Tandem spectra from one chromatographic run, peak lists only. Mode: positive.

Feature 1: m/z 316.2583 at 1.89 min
peak_list <- data.frame(peak_mz = c(171.0309, 183.9529, 195.0377, 216.1244, 220.9221, 221.1943, 229.0765, 240.0381, 254.0203, 255.1379, 256.2644, 273.0048, 296.0602, 301.2668, 301.9614, 304.0779),
  y = c(914, 893, 234, 850, 956, 935, 999, 871, 723, 893, 361, 999, 255, 170, 255, 723))

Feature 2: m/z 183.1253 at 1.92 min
peak_list <- data.frame(peak_mz = c(95.9764, 97.0791, 99.9668, 100.9301, 109.0873, 113.9582, 129.0691, 137.0956, 138.8631, 139.0344, 141.9537, 142.0445, 149.0687, 155.1055, 159.9685, 160.9715, 165.0917, 181.1676),
  y = c(555, 474, 383, 363, 474, 333, 575, 545, 323, 333, 999, 424, 464, 545, 414, 404, 353, 414))

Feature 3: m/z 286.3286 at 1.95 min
peak_list <- data.frame(peak_mz = c(95.0837, 109.0956, 116.1075, 159.1413, 167.9404, 193.9915, 194.9962, 202.1860, 224.1020, 225.1091, 226.1167, 228.9653, 240.2264, 253.0731, 265.0640, 271.0948, 271.1975, 284.1524),
  y = c(624, 549, 574, 612, 537, 562, 749, 699, 624, 637, 587, 549, 624, 637, 624, 687, 662, 999))

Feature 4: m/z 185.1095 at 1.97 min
peak_list <- data.frame(peak_mz = c(95.0274, 113.9603, 114.9524, 119.0853, 121.0937, 125.0563, 137.0936, 138.1207, 141.9579, 149.1319, 156.9772, 159.9732, 165.0893, 167.1110, 169.0847, 169.1132, 170.0071, 183.1006),
  y = c(298, 347, 149, 198, 262, 262, 319, 383, 347, 397, 376, 290, 326, 170, 269, 213, 269, 999))

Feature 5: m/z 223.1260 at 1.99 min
peak_list <- data.frame(peak_mz = c(78.9513, 108.9979, 118.0625, 136.1052, 141.9569, 145.1107, 156.9971, 161.0648, 162.9696, 165.0741, 172.1124, 176.0323, 204.9313, 205.0778, 205.1621, 211.0670, 221.0807, 221.2180),
  y = c(573, 588, 691, 632, 676, 559, 720, 705, 691, 985, 691, 647, 749, 999, 617, 911, 662, 720))

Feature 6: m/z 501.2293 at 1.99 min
peak_list <- data.frame(peak_mz = c(98.9012, 137.0656, 177.1244, 252.9495, 259.0657, 268.0854, 298.9949, 299.0982, 315.1597, 323.2263, 339.9991, 352.2043, 381.2439, 384.1870, 395.0038, 441.2971, 454.0457, 478.4888),
  y = c(941, 788, 922, 557, 903, 864, 673, 826, 768, 730, 692, 941, 519, 519, 922, 692, 557, 999))

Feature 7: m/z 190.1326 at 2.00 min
peak_list <- data.frame(peak_mz = c(98.9526, 108.9377, 110.0746, 113.9560, 114.0899, 120.0819, 121.0499, 130.9978, 144.0988, 146.9745, 149.9617, 150.9722, 161.0497, 164.9827, 172.0943, 175.0252, 188.1273, 188.1656),
  y = c(283, 306, 418, 350, 320, 388, 410, 336, 999, 403, 350, 380, 328, 276, 380, 336, 306, 328))

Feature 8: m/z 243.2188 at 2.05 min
peak_list <- data.frame(peak_mz = c(92.0769, 93.0591, 123.0770, 128.9832, 130.9933, 135.0810, 145.0677, 158.9154, 168.8157, 181.0122, 188.9936, 194.1220, 196.9377, 199.1809, 201.1827, 209.0453, 223.9851, 237.1275),
  y = c(716, 792, 754, 848, 698, 923, 811, 659, 698, 679, 735, 811, 754, 659, 886, 811, 829, 999))

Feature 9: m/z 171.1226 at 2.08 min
peak_list <- data.frame(peak_mz = c(107.0827, 110.9730, 111.0100, 111.0267, 112.0228, 112.9557, 121.0434, 121.9735, 130.9661, 137.0145, 141.0561, 141.8194, 169.0497),
  y = c(478, 767, 608, 854, 565, 710, 869, 217, 738, 550, 622, 391, 999))

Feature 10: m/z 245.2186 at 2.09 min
peak_list <- data.frame(peak_mz = c(132.1003, 133.0971, 147.1146, 151.0164, 153.1662, 158.1013, 162.1148, 168.9089, 170.1111, 176.9949, 184.0611, 187.0972, 204.9771, 219.0924, 222.0062, 225.1005, 226.0898, 243.1158),
  y = c(586, 896, 879, 689, 327, 999, 689, 448, 775, 844, 706, 586, 930, 740, 844, 620, 861, 534))

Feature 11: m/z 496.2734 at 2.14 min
peak_list <- data.frame(peak_mz = c(125.0574, 125.8654, 133.0465, 137.0238, 139.0406, 153.0540, 170.0616, 185.0784, 194.0552, 209.0774, 214.0146, 227.0906, 281.1033, 293.1026, 307.6696, 320.0609, 327.0154, 363.9525),
  y = c(189, 206, 253, 210, 201, 313, 257, 999, 214, 304, 236, 296, 330, 266, 227, 210, 240, 210))

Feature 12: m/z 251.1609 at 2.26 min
peak_list <- data.frame(peak_mz = c(114.9975, 135.0374, 140.9111, 146.0860, 153.0876, 158.9082, 169.0541, 175.0284, 181.0502, 192.9816, 202.0846, 203.1241, 207.0539, 213.0613, 228.0513, 229.0712, 234.0767, 249.2200),
  y = c(611, 537, 716, 895, 775, 671, 552, 507, 701, 656, 656, 656, 522, 999, 462, 791, 462, 671))

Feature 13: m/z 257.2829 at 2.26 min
peak_list <- data.frame(peak_mz = c(115.0381, 126.0377, 131.0005, 133.0606, 133.0813, 137.0567, 149.0181, 165.0879, 173.1537, 181.0850, 183.0992, 192.9346, 216.0490, 219.0486, 223.1288, 228.2136, 251.0737, 254.3066),
  y = c(999, 745, 926, 908, 799, 763, 745, 817, 799, 799, 799, 908, 926, 781, 817, 945, 872, 763))

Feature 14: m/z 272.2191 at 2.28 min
peak_list <- data.frame(peak_mz = c(114.0499, 120.0670, 167.0733, 174.0189, 174.9600, 182.0950, 183.0967, 202.9257, 213.0672, 218.1219, 224.0840, 230.8667, 240.0481, 253.1022, 253.1592, 261.0529, 262.1633, 270.1755),
  y = c(262, 299, 999, 192, 299, 695, 203, 240, 214, 192, 272, 235, 176, 262, 283, 294, 315, 192))

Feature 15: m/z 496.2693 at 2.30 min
peak_list <- data.frame(peak_mz = c(153.0526, 154.0593, 155.0315, 179.0769, 185.0792, 186.0817, 209.0790, 215.0994, 219.1046, 227.0939, 251.1190, 281.1003, 281.1421, 283.1610, 299.1176, 317.1204, 347.1311, 415.1367),
  y = c(752, 347, 300, 323, 999, 306, 723, 323, 353, 629, 464, 646, 458, 347, 341, 400, 464, 311))

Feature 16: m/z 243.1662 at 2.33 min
peak_list <- data.frame(peak_mz = c(109.0626, 114.0890, 129.0648, 157.0623, 159.0738, 161.1259, 181.0555, 185.1239, 187.1248, 191.1119, 197.1277, 198.1380, 205.1170, 208.0716, 209.1206, 211.1283, 241.1013, 241.1431),
  y = c(258, 357, 311, 298, 278, 265, 278, 284, 304, 278, 999, 258, 271, 397, 278, 271, 556, 860))

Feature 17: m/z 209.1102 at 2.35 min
peak_list <- data.frame(peak_mz = c(95.0470, 103.0524, 112.0841, 143.0473, 150.0619, 153.0900, 164.0233, 169.9867, 173.0358, 177.0533, 183.0503, 186.9831, 189.1280, 190.9688, 193.0534, 207.1397),
  y = c(746, 535, 858, 183, 324, 450, 816, 507, 521, 492, 211, 464, 521, 633, 619, 999))

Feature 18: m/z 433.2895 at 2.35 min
peak_list <- data.frame(peak_mz = c(89.9452, 154.0567, 170.0905, 181.0848, 185.0859, 199.1925, 217.9248, 231.1708, 239.0900, 284.1228, 300.1873, 302.1385, 303.1378, 320.1540, 397.2192, 405.1942, 415.2214, 431.7027),
  y = c(259, 188, 263, 247, 280, 222, 255, 230, 192, 681, 196, 999, 209, 188, 192, 213, 184, 192))

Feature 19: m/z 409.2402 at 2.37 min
peak_list <- data.frame(peak_mz = c(110.0581, 130.0682, 133.0812, 140.8401, 184.9424, 195.0937, 202.1240, 205.1482, 289.1035, 319.1079, 319.1755, 328.0783, 361.1416, 364.1087, 366.0897, 367.2099, 406.8621, 407.1873),
  y = c(686, 671, 686, 835, 686, 686, 701, 835, 656, 775, 850, 820, 701, 790, 805, 999, 790, 790))

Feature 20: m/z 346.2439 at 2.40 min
peak_list <- data.frame(peak_mz = c(135.0489, 165.0904, 175.1204, 185.0887, 186.0836, 215.1016, 243.1441, 293.1066, 298.0639, 299.1264, 311.1332, 312.2034, 327.2018, 328.1974, 331.1059, 331.3197, 344.1021, 344.2323),
  y = c(360, 262, 284, 295, 257, 328, 279, 257, 268, 311, 268, 273, 934, 426, 251, 431, 268, 999))

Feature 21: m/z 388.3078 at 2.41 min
peak_list <- data.frame(peak_mz = c(124.0727, 129.1033, 132.9551, 149.0958, 162.0771, 169.9142, 189.1227, 201.1973, 242.1611, 254.1543, 255.1482, 265.1674, 322.6836, 366.0976, 371.2278, 372.2276, 372.8564, 379.2156),
  y = c(90, 86, 92, 94, 90, 92, 95, 110, 105, 88, 95, 90, 109, 90, 999, 309, 97, 86))

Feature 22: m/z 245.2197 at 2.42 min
peak_list <- data.frame(peak_mz = c(109.0668, 124.1170, 130.0978, 131.9885, 132.0617, 132.0998, 134.1140, 153.0894, 173.1354, 197.1254, 198.1296, 199.0915, 199.1815, 221.1091, 225.1188, 230.1144, 243.0418, 243.1297),
  y = c(490, 451, 500, 538, 528, 788, 461, 682, 490, 999, 432, 480, 759, 500, 653, 471, 471, 720))

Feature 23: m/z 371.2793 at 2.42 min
peak_list <- data.frame(peak_mz = c(124.1636, 124.9832, 133.0842, 136.0800, 177.1074, 185.1267, 197.0946, 231.1692, 283.1737, 284.1716, 290.8014, 309.0996, 310.2166, 341.1862, 355.6531, 369.1901, 369.2264, 369.2786),
  y = c(623, 564, 999, 611, 552, 529, 576, 869, 635, 517, 482, 482, 482, 552, 493, 470, 576, 658))

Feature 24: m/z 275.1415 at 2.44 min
peak_list <- data.frame(peak_mz = c(128.0654, 129.0675, 130.0632, 140.0454, 156.0796, 159.0918, 163.1478, 184.0737, 187.0675, 188.0705, 189.0350, 193.0728, 202.0854, 203.0909, 217.1442, 229.0907, 241.1468, 273.0811),
  y = c(433, 204, 703, 204, 429, 999, 366, 283, 221, 341, 262, 229, 995, 512, 208, 216, 204, 233))

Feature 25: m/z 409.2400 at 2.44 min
peak_list <- data.frame(peak_mz = c(180.0847, 193.0009, 202.1128, 217.0181, 244.1753, 251.0736, 253.2571, 317.0638, 319.0192, 332.0443, 340.9105, 343.9189, 357.8480, 361.1342, 375.6549, 381.9017, 395.0007, 407.1783),
  y = c(641, 641, 776, 671, 850, 776, 716, 805, 701, 686, 716, 835, 999, 686, 686, 820, 745, 686))

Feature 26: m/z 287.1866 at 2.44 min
peak_list <- data.frame(peak_mz = c(95.0179, 133.0583, 163.0691, 164.9473, 167.0727, 192.1007, 194.0140, 201.1887, 210.0857, 213.1084, 225.1068, 227.1236, 244.9977, 253.0767, 257.0588, 274.1080, 285.2792, 285.3333),
  y = c(540, 517, 999, 517, 632, 505, 551, 574, 620, 494, 551, 517, 632, 678, 574, 528, 930, 494))

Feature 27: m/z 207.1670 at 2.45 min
peak_list <- data.frame(peak_mz = c(97.0616, 99.0043, 109.9705, 121.1027, 145.9297, 149.0593, 149.0909, 156.0390, 161.0652, 163.0182, 163.9750, 166.0814, 172.0738, 177.0480, 179.0661, 189.1198, 204.0070, 205.0929),
  y = c(547, 416, 476, 476, 380, 440, 999, 738, 262, 511, 416, 666, 606, 476, 488, 250, 642, 738))

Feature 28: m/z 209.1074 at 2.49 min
peak_list <- data.frame(peak_mz = c(104.0426, 111.0100, 123.0749, 129.1506, 146.8179, 149.0033, 149.0616, 152.9742, 161.0651, 163.0715, 163.9621, 172.9493, 190.1308, 191.1749, 196.0843),
  y = c(561, 298, 999, 666, 333, 508, 508, 508, 719, 719, 368, 824, 806, 368, 754))

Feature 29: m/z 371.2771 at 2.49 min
peak_list <- data.frame(peak_mz = c(132.8539, 133.0828, 169.0952, 177.1107, 178.1166, 195.1353, 208.1575, 220.1335, 221.1888, 246.1443, 257.0650, 303.1733, 306.6830, 321.8687, 326.1629, 355.1725, 369.0883, 369.1418),
  y = c(364, 736, 341, 999, 341, 395, 333, 449, 341, 333, 372, 341, 441, 333, 349, 333, 403, 380))

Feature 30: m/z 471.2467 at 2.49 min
peak_list <- data.frame(peak_mz = c(116.0711, 129.0986, 136.0705, 174.0291, 201.1208, 258.9732, 262.1661, 283.1545, 349.0710, 354.1981, 359.9399, 386.1989, 398.0793, 403.9731, 455.2491, 469.1685, 469.2607, 469.7328),
  y = c(520, 469, 530, 489, 540, 601, 489, 836, 510, 469, 510, 500, 530, 652, 571, 999, 948, 540))

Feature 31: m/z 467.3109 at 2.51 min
peak_list <- data.frame(peak_mz = c(120.0799, 123.1168, 127.0358, 210.0826, 234.0946, 274.1440, 276.7266, 283.1523, 284.1577, 287.1531, 311.1316, 407.1750, 421.1460, 423.2231, 425.1862, 446.2442, 447.0938, 456.2794),
  y = c(806, 919, 870, 806, 758, 870, 758, 758, 838, 758, 806, 999, 838, 789, 822, 919, 967, 838))

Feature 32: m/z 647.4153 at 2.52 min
peak_list <- data.frame(peak_mz = c(111.0519, 147.0567, 157.0946, 175.0702, 203.0727, 209.9298, 244.1440, 274.1506, 305.0889, 323.1501, 332.1817, 354.1943, 358.1488, 399.2196, 429.2406, 556.6112, 559.2716, 616.6401),
  y = c(897, 829, 880, 863, 762, 813, 762, 762, 778, 711, 796, 711, 914, 846, 745, 965, 999, 982))

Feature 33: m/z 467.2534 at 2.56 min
peak_list <- data.frame(peak_mz = c(124.0484, 129.0988, 183.0263, 186.1299, 205.9901, 248.1249, 265.1392, 300.0152, 325.1190, 371.6969, 376.0448, 383.0657, 413.2252, 420.7058, 446.0306, 464.4394, 464.7096, 465.2684),
  y = c(467, 489, 627, 510, 627, 553, 436, 659, 553, 521, 489, 999, 521, 563, 457, 489, 446, 478))

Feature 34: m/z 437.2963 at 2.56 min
peak_list <- data.frame(peak_mz = c(113.0935, 142.0804, 167.0703, 173.1261, 179.0210, 201.1297, 226.1382, 286.1442, 309.1907, 323.3131, 336.0927, 337.6961, 349.1497, 351.8469, 415.3719, 425.2321, 435.0130, 435.1583),
  y = c(559, 602, 569, 999, 591, 945, 677, 548, 602, 623, 623, 580, 548, 591, 634, 655, 688, 612))

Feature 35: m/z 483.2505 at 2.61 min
peak_list <- data.frame(peak_mz = c(94.0427, 122.0449, 130.0318, 180.0953, 195.0902, 223.1107, 279.0520, 296.1017, 315.1188, 326.1670, 351.1934, 381.7342, 415.2383, 420.2563, 430.2400, 439.4812, 456.2327, 463.0844),
  y = c(425, 582, 417, 433, 590, 393, 433, 393, 999, 425, 464, 401, 574, 551, 425, 496, 425, 496))

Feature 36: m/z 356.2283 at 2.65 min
peak_list <- data.frame(peak_mz = c(115.0379, 122.0351, 123.0418, 129.1031, 137.0612, 163.0867, 173.0880, 180.0980, 186.1214, 228.1427, 255.8890, 279.2349, 316.1996, 322.2294, 327.0913, 345.9439, 351.2047, 354.1580),
  y = c(690, 896, 735, 661, 602, 676, 602, 632, 749, 999, 632, 779, 617, 719, 719, 676, 867, 852))

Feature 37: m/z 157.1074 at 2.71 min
peak_list <- data.frame(peak_mz = c(97.0616, 111.0814, 113.9653, 116.8787, 116.9798, 117.9612, 121.0655, 132.0708, 139.0651, 141.0965, 155.0685),
  y = c(626, 656, 731, 612, 850, 850, 612, 552, 582, 999, 596))

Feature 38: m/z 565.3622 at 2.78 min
peak_list <- data.frame(peak_mz = c(136.0729, 181.0465, 219.0694, 307.1049, 323.1446, 325.1545, 368.0378, 386.2381, 444.1200, 471.4683, 491.9550, 503.3030, 505.3241, 509.7952, 534.6957, 549.1578, 553.7935, 563.1359),
  y = c(220, 348, 229, 233, 374, 225, 255, 290, 233, 273, 229, 304, 269, 251, 251, 225, 225, 999))

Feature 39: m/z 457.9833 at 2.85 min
peak_list <- data.frame(peak_mz = c(132.1027, 149.0616, 178.9728, 195.1130, 232.1229, 301.1532, 319.9971, 327.2101, 334.0559, 341.2262, 389.9857, 394.1901, 414.2283, 440.0571, 445.1646, 451.2775, 452.2588, 456.1647),
  y = c(714, 714, 808, 999, 777, 793, 808, 904, 761, 729, 824, 714, 983, 951, 856, 714, 761, 920))

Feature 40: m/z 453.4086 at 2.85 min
peak_list <- data.frame(peak_mz = c(91.0507, 102.0528, 112.1261, 136.0752, 143.1210, 167.0675, 181.0475, 199.0548, 209.1693, 242.1427, 342.9929, 343.1024, 361.1036, 371.0674, 377.9606, 422.2085, 447.9020, 451.1972),
  y = c(320, 306, 347, 380, 306, 510, 999, 374, 313, 333, 299, 333, 333, 347, 360, 347, 299, 367))

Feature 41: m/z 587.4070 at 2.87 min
peak_list <- data.frame(peak_mz = c(119.0530, 147.0761, 151.1095, 181.0474, 199.0990, 210.0828, 226.1200, 234.0857, 291.1145, 305.1597, 341.2007, 374.9879, 389.1298, 437.2525, 510.2312, 566.1118, 582.7036, 585.2873),
  y = c(236, 214, 206, 454, 219, 219, 210, 214, 313, 339, 219, 236, 244, 223, 232, 274, 279, 999))

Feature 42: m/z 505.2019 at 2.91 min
peak_list <- data.frame(peak_mz = c(124.0505, 135.0882, 178.0388, 181.0502, 191.1436, 192.1090, 194.1222, 210.1117, 229.1102, 251.1304, 263.1016, 284.1312, 311.1355, 336.1034, 345.1711, 413.2451, 423.1007, 443.1642),
  y = c(806, 822, 725, 935, 806, 741, 983, 741, 741, 999, 886, 790, 757, 773, 741, 773, 951, 951))

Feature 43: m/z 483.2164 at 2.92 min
peak_list <- data.frame(peak_mz = c(125.0600, 140.0444, 147.0400, 154.0567, 181.0479, 182.0518, 199.0617, 203.0872, 231.0652, 250.8089, 265.1099, 280.1237, 283.0784, 314.0931, 325.1021, 343.1010, 362.1901, 458.7231),
  y = c(100, 142, 157, 114, 999, 189, 402, 99, 141, 104, 92, 92, 181, 132, 115, 313, 107, 107))

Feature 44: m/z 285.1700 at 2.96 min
peak_list <- data.frame(peak_mz = c(79.8949, 112.0356, 149.0617, 150.0717, 151.1119, 183.0961, 192.1779, 193.1336, 211.0819, 225.1101, 226.9616, 228.7519, 233.2097, 240.0678, 250.1789, 261.1942, 268.1707, 283.1407),
  y = c(696, 713, 856, 838, 767, 713, 767, 821, 767, 785, 999, 731, 892, 874, 821, 749, 713, 910))

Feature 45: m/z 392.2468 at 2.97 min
peak_list <- data.frame(peak_mz = c(103.9817, 147.0568, 147.0737, 149.0170, 167.0701, 177.0401, 189.0815, 193.0847, 201.0927, 218.0629, 260.1507, 321.0126, 325.1516, 333.1221, 343.1001, 375.1652, 379.8938, 389.7542),
  y = c(411, 348, 316, 322, 392, 291, 316, 531, 329, 316, 999, 291, 291, 322, 316, 329, 367, 303))

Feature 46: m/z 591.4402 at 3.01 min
peak_list <- data.frame(peak_mz = c(110.0695, 133.0560, 133.0868, 175.1047, 177.1103, 197.0862, 240.1313, 246.0322, 265.1635, 273.0533, 291.0898, 325.1978, 417.6906, 465.2629, 472.6662, 503.2970, 544.1964, 548.1514),
  y = c(279, 305, 999, 258, 631, 315, 273, 258, 263, 305, 294, 263, 258, 305, 310, 384, 458, 300))

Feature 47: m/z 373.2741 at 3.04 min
peak_list <- data.frame(peak_mz = c(121.0743, 122.0990, 135.1161, 151.1121, 165.1340, 191.1409, 193.1589, 209.1521, 211.1686, 254.1892, 279.1422, 282.0923, 319.1261, 330.1921, 340.1836, 348.1716, 348.6590, 371.1485),
  y = c(270, 254, 270, 508, 281, 605, 265, 999, 470, 324, 248, 265, 275, 265, 330, 275, 729, 275))

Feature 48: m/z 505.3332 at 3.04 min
peak_list <- data.frame(peak_mz = c(107.0891, 109.0992, 119.0444, 125.0255, 151.1488, 193.1559, 211.1696, 212.1760, 279.0990, 373.2147, 374.2218, 375.1616, 385.1756, 422.6836, 451.0500, 460.4682, 473.8700, 503.1451),
  y = c(194, 338, 175, 175, 201, 315, 999, 308, 209, 505, 277, 201, 179, 243, 224, 239, 216, 376))

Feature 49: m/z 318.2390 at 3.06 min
peak_list <- data.frame(peak_mz = c(103.0687, 131.0734, 133.0861, 135.0953, 146.0901, 154.0494, 155.0986, 177.1122, 199.1252, 200.1234, 221.1151, 221.1438, 243.1507, 254.1829, 265.1601, 282.1692, 295.1442, 296.1797),
  y = c(258, 221, 999, 262, 229, 205, 397, 692, 639, 233, 205, 373, 393, 221, 274, 209, 213, 246))

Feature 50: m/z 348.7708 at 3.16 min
peak_list <- data.frame(peak_mz = c(102.0670, 125.8299, 155.8079, 177.1127, 205.0857, 205.9958, 208.0630, 221.1353, 232.1280, 245.0749, 279.1388, 315.1605, 327.0953, 329.1896, 338.1862, 340.2119, 340.7097, 347.1408),
  y = c(302, 275, 286, 340, 275, 270, 270, 346, 281, 286, 281, 319, 281, 292, 302, 999, 923, 448))

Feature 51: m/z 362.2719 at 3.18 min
peak_list <- data.frame(peak_mz = c(133.0838, 134.0903, 146.0907, 149.0618, 155.0975, 162.0635, 168.1085, 177.1106, 178.1133, 196.1264, 199.1240, 221.1368, 227.7840, 243.1501, 265.1687, 266.1621, 340.2058, 353.2126),
  y = c(448, 149, 173, 135, 217, 160, 168, 999, 165, 142, 590, 729, 106, 426, 182, 114, 157, 193))

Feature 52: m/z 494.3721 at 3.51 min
peak_list <- data.frame(peak_mz = c(86.0107, 133.0859, 155.0981, 177.1052, 193.0476, 199.1227, 207.0965, 221.1398, 243.1509, 249.0280, 299.6907, 353.2099, 393.1199, 393.9055, 435.2280, 438.7096, 472.7823, 486.5891),
  y = c(486, 504, 504, 775, 486, 551, 495, 999, 486, 551, 561, 635, 532, 607, 486, 495, 579, 532))

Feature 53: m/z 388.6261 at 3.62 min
peak_list <- data.frame(peak_mz = c(109.0602, 111.0706, 133.0842, 155.0981, 172.0995, 175.0752, 177.1109, 199.1221, 221.1347, 249.0558, 265.0572, 317.1125, 347.1916, 351.2324, 371.2213, 371.8721, 381.2204, 386.8084),
  y = c(122, 178, 505, 361, 114, 114, 999, 440, 299, 118, 112, 125, 122, 122, 146, 129, 127, 122))

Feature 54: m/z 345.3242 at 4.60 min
peak_list <- data.frame(peak_mz = c(137.0557, 189.1295, 208.2654, 225.0157, 226.2151, 227.0441, 228.1729, 249.1490, 250.1143, 283.1908, 283.9582, 285.1360, 286.2126, 287.2016, 310.1723, 311.2070, 326.1866, 338.1727),
  y = c(357, 571, 392, 535, 999, 321, 455, 339, 446, 366, 500, 374, 357, 660, 348, 428, 383, 357))

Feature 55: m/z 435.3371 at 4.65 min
peak_list <- data.frame(peak_mz = c(102.0624, 146.0914, 146.1163, 150.0976, 198.8011, 199.0706, 199.1211, 209.0934, 227.1265, 265.1666, 282.3445, 323.2215, 375.2131, 403.1475, 412.0582, 424.1344, 433.2197, 433.2542),
  y = c(415, 407, 330, 323, 407, 407, 392, 431, 369, 377, 500, 330, 338, 338, 330, 323, 354, 999))

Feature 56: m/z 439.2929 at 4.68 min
peak_list <- data.frame(peak_mz = c(93.0703, 102.0665, 127.0734, 146.0924, 155.0965, 177.1054, 180.8564, 183.1032, 199.1279, 203.0577, 203.1683, 271.1003, 341.1806, 349.0137, 371.2345, 436.4476, 437.2156, 437.2409),
  y = c(687, 734, 687, 843, 812, 656, 781, 843, 936, 921, 687, 858, 656, 734, 734, 671, 718, 999))

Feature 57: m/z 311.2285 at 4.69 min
peak_list <- data.frame(peak_mz = c(102.0926, 115.0523, 123.0390, 130.0789, 130.9974, 135.0458, 140.0729, 161.0946, 163.0783, 164.0964, 219.0738, 223.0472, 247.0838, 249.2153, 254.0287, 288.0508, 293.2446, 309.2076),
  y = c(866, 782, 666, 816, 683, 816, 732, 816, 799, 716, 999, 866, 899, 699, 666, 766, 799, 849))

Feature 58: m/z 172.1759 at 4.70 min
peak_list <- data.frame(peak_mz = c(115.0398, 125.1315, 128.1051, 130.0017, 131.0020, 148.0180),
  y = c(761, 650, 206, 634, 840, 999))

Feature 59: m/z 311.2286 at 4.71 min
peak_list <- data.frame(peak_mz = c(116.0705, 130.9996, 134.1017, 135.0481, 211.1646, 213.0774, 215.1827, 255.1848, 263.1162, 274.0702, 275.1980, 277.1756, 278.8578, 284.1664, 291.1934, 303.1580, 309.1388, 309.2061),
  y = c(616, 616, 699, 682, 649, 616, 849, 882, 699, 616, 632, 632, 699, 699, 766, 999, 716, 649))

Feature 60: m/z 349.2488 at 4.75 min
peak_list <- data.frame(peak_mz = c(106.0776, 155.0702, 179.1024, 257.0127, 262.0940, 287.2037, 288.2028, 289.1968, 291.1119, 291.1629, 296.8919, 302.0815, 313.2645, 328.2280, 329.1733, 341.1475, 347.1856, 347.2315),
  y = c(678, 493, 580, 419, 629, 999, 407, 493, 468, 493, 506, 530, 444, 580, 456, 456, 617, 604))

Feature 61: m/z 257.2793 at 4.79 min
peak_list <- data.frame(peak_mz = c(101.0277, 101.0557, 105.0553, 117.0524, 140.0965, 143.1061, 158.9675, 164.9975, 184.0684, 221.1019, 221.1226, 224.0558, 236.1043, 239.1626, 241.0991, 242.1384, 244.1056, 247.0806),
  y = c(602, 529, 588, 764, 617, 573, 573, 690, 632, 999, 794, 588, 676, 602, 559, 529, 676, 573))

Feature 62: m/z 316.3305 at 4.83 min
peak_list <- data.frame(peak_mz = c(122.0785, 138.0221, 181.1158, 182.1217, 187.9467, 197.1896, 198.0067, 201.0776, 248.2376, 250.2488, 259.1161, 262.0071, 262.2455, 279.1969, 280.2639, 281.2674, 282.1741, 298.2740),
  y = c(92, 77, 82, 77, 82, 107, 112, 103, 127, 108, 78, 78, 123, 90, 999, 180, 83, 205))

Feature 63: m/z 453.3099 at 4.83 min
peak_list <- data.frame(peak_mz = c(124.0791, 146.0948, 168.1034, 177.1106, 185.1391, 210.0499, 212.1403, 225.0548, 256.9713, 259.1674, 274.0374, 284.0793, 351.1694, 355.0096, 368.2307, 393.1913, 393.2367, 413.3804),
  y = c(539, 548, 911, 999, 578, 460, 627, 470, 539, 480, 597, 441, 529, 500, 470, 519, 460, 441))

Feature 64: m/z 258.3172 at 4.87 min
peak_list <- data.frame(peak_mz = c(81.9081, 103.0721, 106.1084, 121.1020, 126.8267, 145.0168, 146.1176, 153.1310, 165.1637, 191.1768, 198.1060, 207.1443, 223.0490, 241.1733, 242.1539, 254.2987, 256.1553, 256.2413),
  y = c(435, 467, 435, 838, 435, 789, 693, 999, 612, 531, 467, 467, 693, 531, 548, 644, 580, 548))

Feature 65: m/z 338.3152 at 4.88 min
peak_list <- data.frame(peak_mz = c(86.9412, 98.9622, 160.0734, 179.0438, 181.1240, 190.0751, 207.1328, 215.0689, 256.1011, 264.0014, 267.1145, 273.0105, 276.1926, 283.2381, 292.9789, 307.6755, 320.1879, 336.2070),
  y = c(738, 646, 646, 600, 630, 676, 723, 600, 661, 784, 753, 999, 753, 646, 600, 845, 676, 615))

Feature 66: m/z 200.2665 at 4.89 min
peak_list <- data.frame(peak_mz = c(96.0911, 117.0502, 155.1063, 160.9987, 182.0921, 183.1032, 197.9688),
  y = c(644, 339, 999, 863, 593, 610, 406))

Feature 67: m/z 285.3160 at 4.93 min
peak_list <- data.frame(peak_mz = c(95.9353, 98.0971, 107.0968, 112.0288, 133.1036, 135.0414, 157.0292, 176.1323, 200.2350, 228.0953, 240.2319, 243.2330, 248.0891, 268.1995, 283.1261, 283.1509, 283.1863, 283.2585),
  y = c(408, 434, 547, 417, 443, 478, 434, 426, 426, 426, 999, 434, 443, 391, 617, 382, 391, 617))

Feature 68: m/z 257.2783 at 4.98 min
peak_list <- data.frame(peak_mz = c(107.0885, 123.1141, 126.0437, 130.9975, 135.0737, 143.1324, 154.1597, 158.1032, 174.9929, 177.1637, 219.2214, 222.1270, 222.8929, 237.1115, 237.2433, 240.1887, 243.1615, 255.2395),
  y = c(690, 999, 981, 890, 763, 835, 727, 672, 727, 745, 835, 872, 708, 945, 690, 745, 981, 872))

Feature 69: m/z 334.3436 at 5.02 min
peak_list <- data.frame(peak_mz = c(110.0348, 141.0215, 151.0796, 209.1659, 210.9454, 222.1006, 223.0967, 239.1262, 240.9761, 251.2367, 253.0948, 264.2478, 272.1273, 316.1669, 316.2830, 317.2863, 326.1626, 332.3124),
  y = c(356, 339, 296, 449, 381, 482, 466, 356, 406, 398, 415, 398, 330, 398, 999, 373, 322, 889))

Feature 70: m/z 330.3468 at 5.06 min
peak_list <- data.frame(peak_mz = c(88.0152, 112.0710, 128.9716, 145.9627, 210.8528, 237.2956, 259.1454, 265.2125, 274.2618, 276.2823, 282.2748, 293.9919, 294.2759, 295.2783, 297.2696, 312.2902, 319.1672, 319.9000),
  y = c(290, 260, 284, 337, 260, 372, 301, 313, 355, 248, 248, 254, 999, 633, 301, 384, 301, 284))

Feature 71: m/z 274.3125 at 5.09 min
peak_list <- data.frame(peak_mz = c(128.9469, 129.1165, 133.0028, 145.9653, 148.0814, 156.9447, 181.0415, 197.1862, 204.9511, 211.1681, 226.2469, 237.1917, 238.2502, 244.0068, 247.0938, 255.2682, 256.2650, 257.2593),
  y = c(150, 180, 161, 195, 192, 180, 165, 154, 169, 150, 188, 214, 199, 180, 229, 158, 999, 218))

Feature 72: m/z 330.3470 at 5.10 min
peak_list <- data.frame(peak_mz = c(93.0724, 122.8849, 159.0834, 169.1156, 191.1416, 211.0582, 242.1050, 245.1146, 264.9827, 275.1956, 277.2825, 282.0980, 294.2765, 295.2765, 312.2853, 312.8780, 313.2759, 313.3005),
  y = c(852, 640, 746, 493, 493, 626, 626, 666, 653, 586, 613, 640, 999, 546, 706, 626, 720, 599))

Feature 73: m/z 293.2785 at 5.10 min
peak_list <- data.frame(peak_mz = c(102.0908, 108.9812, 133.0625, 135.0000, 150.9746, 153.0921, 154.9839, 158.1461, 160.1347, 161.1372, 174.1312, 174.9620, 179.1002, 228.0956, 254.0678, 273.2141, 275.2087, 280.9828),
  y = c(129, 144, 144, 126, 135, 126, 126, 126, 999, 408, 162, 126, 159, 135, 132, 194, 176, 147))

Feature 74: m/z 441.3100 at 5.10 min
peak_list <- data.frame(peak_mz = c(102.0647, 171.1323, 183.8773, 221.1262, 221.8695, 243.2303, 269.0049, 343.2614, 356.1776, 374.2166, 379.7183, 384.1886, 395.7158, 398.1779, 399.2268, 431.1684, 439.2253, 439.2657),
  y = c(684, 698, 657, 684, 863, 630, 671, 726, 780, 643, 698, 671, 657, 726, 657, 890, 999, 944))

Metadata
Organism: Homo sapiens
MS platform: maXis
Run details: clinical group: healthy; material: skin swab; method: electrospray ionization (positive), C18 reverse phase, maXis Impact; extract: ethanol-water (1:1)
Dataset: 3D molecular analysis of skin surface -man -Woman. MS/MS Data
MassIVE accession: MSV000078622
